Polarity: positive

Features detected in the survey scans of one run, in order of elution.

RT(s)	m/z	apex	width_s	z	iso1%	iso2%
962	699.593	9.3e1	5	-	-	-
962	391.296	9.2e1	3	-	-	-
962	460.373	7.8e1	28	-	-	-
962	716.565	7.2e1	7	-	-	-
962	375.278	5.0e1	5	-	-	-
962	634.595	1.5e2	3	-	-	-
962	575.521	1.5e2	8	-	-	-
962	671.579	1.0e2	6	-	-	-
962	502.424	9.7e1	28	-	-	-
962	567.566	9.7e1	10	-	-	-
962	713.621	5.3e1	4	-	-	-
963	603.527	1.7e2	3	-	-	-
963	461.385	1.6e2	70	-	-	-
963	437.380	1.4e2	12	-	-	-
963	585.500	1.4e2	8	-	-	-
963	473.380	1.3e2	11	-	-	-
963	641.551	1.1e2	9	-	-	-
963	684.585	8.5e1	4	-	-	-
963	470.460	7.8e1	12	-	-	-
963	419.332	7.7e1	9	-	-	-
963	393.323	6.4e1	12	-	-	-
963	663.652	5.8e1	6	-	-	-
963	723.622	5.7e1	7	-	-	-
963	322.295	3.0e1	6	-	-	-
963	588.541	1.6e2	23	-	-	-
963	555.458	1.5e2	8	-	-	-
963	631.534	1.3e2	4	-	-	-
963	618.591	1.3e2	8	-	-	-
963	483.465	1.2e2	5	-	-	-
963	700.600	1.2e2	10	-	-	-
963	647.581	1.1e2	4	-	-	-
963	457.353	9.5e1	4	-	-	-
963	667.558	8.1e1	10	-	-	-
963	429.323	7.3e1	11	-	-	-
963	349.288	5.5e1	6	-	-	-
963	555.570	5.4e1	7	-	-	-
964	589.524	1.7e2	10	-	-	-
964	602.553	1.5e2	15	-	-	-
964	433.353	1.3e2	77	-	-	-
964	512.514	1.2e2	7	-	-	-
964	627.537	1.1e2	8	-	-	-
964	701.597	8.6e1	8	-	-	-
964	660.509	7.3e1	6	-	-	-
964	354.293	6.0e1	7	-	-	-
964	760.590	5.4e1	6	-	-	-
964	834.626	3.5e1	8	-	-	-
965	435.371	1.5e2	4	-	-	-
965	559.493	1.4e2	4	-	-	-
965	582.594	9.7e1	11	-	-	-
965	488.402	9.4e1	24	-	-	-
965	682.620	6.8e1	4	-	-	-
965	474.386	6.0e1	4	-	-	-
965	756.655	5.3e1	12	-	-	-
965	428.397	5.1e1	7	-	-	-
965	413.283	4.6e1	8	-	-	-
965	744.576	4.6e1	4	-	-	-
965	432.346	4.0e1	10	-	-	-
965	560.507	1.5e2	28	-	-	-
965	473.375	1.4e2	5	-	-	-
965	702.558	1.2e2	8	-	-	-
965	511.405	9.9e1	8	-	-	-
965	293.285	9.2e1	7	-	-	-
965	431.341	6.3e1	5	-	-	-
965	228.199	4.9e1	5	-	-	-
966	510.496	1.7e2	10	-	-	-
966	561.513	1.4e2	7	-	-	-
966	435.365	1.4e2	3	-	-	-
966	681.457	1.2e2	6	-	-	-
966	630.580	1.0e2	6	-	-	-
966	425.379	1.0e2	3	-	-	-
966	462.394	9.9e1	15	-	-	-
966	365.290	8.2e1	11	-	-	-
966	683.575	8.1e1	5	-	-	-
966	674.655	7.9e1	21	-	-	-
966	338.347	6.9e1	7	-	-	-
966	354.288	6.7e1	14	-	-	-
966	407.332	6.0e1	5	-	-	-
966	758.601	4.6e1	6	-	-	-
966	426.394	1.6e2	7	-	-	-
966	466.416	1.4e2	17	-	-	-
966	628.540	1.4e2	9	-	-	-
966	357.263	1.2e2	6	-	-	-
966	413.378	6.0e1	8	-	-	-
966	682.451	5.0e1	4	-	-	-
966	500.512	4.1e1	3	-	-	-
966	514.533	3.5e1	5	-	-	-
966	795.564	3.5e1	7	-	-	-
967	539.524	1.4e2	11	-	-	-
967	568.576	1.2e2	14	-	-	-
967	567.474	1.2e2	4	-	-	-
967	625.534	1.2e2	6	-	-	-
967	622.622	1.1e2	9	-	-	-
967	640.588	8.2e1	5	-	-	-
967	434.368	6.8e1	3	-	-	-
967	603.539	1.6e2	5	-	-	-
967	583.501	1.3e2	5	-	-	-
967	499.400	1.2e2	4	-	-	-
967	471.373	1.1e2	28	-	-	-
967	671.583	9.3e1	3	-	-	-
967	697.597	8.9e1	28	-	-	-
